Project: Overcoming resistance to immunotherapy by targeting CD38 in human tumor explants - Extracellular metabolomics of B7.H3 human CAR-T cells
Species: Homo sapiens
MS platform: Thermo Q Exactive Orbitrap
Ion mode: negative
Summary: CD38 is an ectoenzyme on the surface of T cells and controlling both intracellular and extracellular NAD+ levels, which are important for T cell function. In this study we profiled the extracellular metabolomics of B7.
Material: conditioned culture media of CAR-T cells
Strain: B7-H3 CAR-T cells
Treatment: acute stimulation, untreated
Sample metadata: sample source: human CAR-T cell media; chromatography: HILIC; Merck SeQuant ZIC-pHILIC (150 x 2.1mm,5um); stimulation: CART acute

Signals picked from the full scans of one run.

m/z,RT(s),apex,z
320.062,428,2.4e6,1
302.051,428,2.1e6,-
430.084,428,1.6e6,-
270.046,428,4.8e5,-
429.149,428,4.1e5,-
228.986,428,2.9e5,-
142.998,429,1.4e6,-
295.033,429,1.3e6,-
324.033,429,1.2e6,-
210.038,429,1.2e6,-
439.089,429,9.8e5,-
171.077,429,6.4e5,-
307.067,429,4.2e5,-
201.113,429,4.0e5,-
365.135,429,3.9e5,-
202.072,429,3.5e5,-
291.035,430,2.9e6,-
206.067,430,2.9e6,-
144.030,430,2.8e6,-
227.960,430,2.0e6,-
248.077,430,1.5e6,-
126.020,430,1.5e6,-
153.066,430,1.4e6,-
83.014,430,1.1e6,-
216.051,430,1.1e6,-
246.061,430,1.1e6,-
131.009,430,1.0e6,-
230.103,430,9.2e5,-
117.019,430,8.3e5,-
73.029,430,7.5e5,-
177.040,430,7.5e5,-
292.082,430,7.0e5,-
152.035,430,6.6e5,-
163.061,430,6.4e5,-
237.091,430,5.5e5,-
469.100,430,5.3e5,-
196.061,430,5.1e5,-
213.040,430,4.6e5,-
273.061,430,4.5e5,-
243.050,430,4.3e5,-
221.066,430,4.2e5,-
188.056,430,4.0e5,-
199.097,430,3.5e5,-
212.017,430,3.4e5,-
365.036,431,3.0e6,1
176.002,431,2.8e6,-
146.045,431,2.7e6,-
228.098,431,2.4e6,1
201.040,431,2.4e6,-
231.050,431,2.1e6,-
259.129,431,1.6e6,-
265.056,431,1.5e6,-
210.088,431,1.3e6,-
226.083,431,1.2e6,-
149.045,431,9.5e5,-
319.048,431,9.5e5,-
363.057,431,9.3e5,-
303.053,431,8.6e5,-
214.035,431,7.7e5,-
156.030,431,7.6e5,-
188.092,431,7.6e5,-
151.051,431,7.2e5,-
198.040,431,6.8e5,-
347.042,431,6.7e5,-
345.063,431,6.1e5,-
165.066,431,6.0e5,-
351.104,431,5.8e5,-
109.040,431,5.4e5,-
189.004,431,5.3e5,-
247.063,431,5.1e5,-
199.072,431,5.1e5,-
183.077,431,5.1e5,-
82.030,431,4.1e5,-
303.035,431,3.9e5,-
218.066,431,3.2e5,-
241.083,431,2.9e5,-
172.025,432,2.3e6,-
168.077,432,1.8e6,-
127.995,432,1.7e6,-
335.061,432,1.5e6,-
116.067,432,1.4e6,-
155.001,432,1.3e6,-
155.046,432,1.2e6,-
139.998,432,1.1e6,-
329.051,432,8.9e5,-
274.056,432,7.9e5,-
317.018,432,7.5e5,-
417.067,432,7.4e5,-
193.035,432,7.2e5,-
293.114,432,6.1e5,-
141.019,432,6.0e5,-
98.024,432,5.8e5,-
116.078,432,5.6e5,-
128.061,432,5.1e5,-
377.072,432,4.9e5,-
302.000,432,4.7e5,-
438.092,432,4.3e5,-
339.122,432,3.6e5,-
137.035,432,3.3e5,-
186.017,432,3.1e5,-
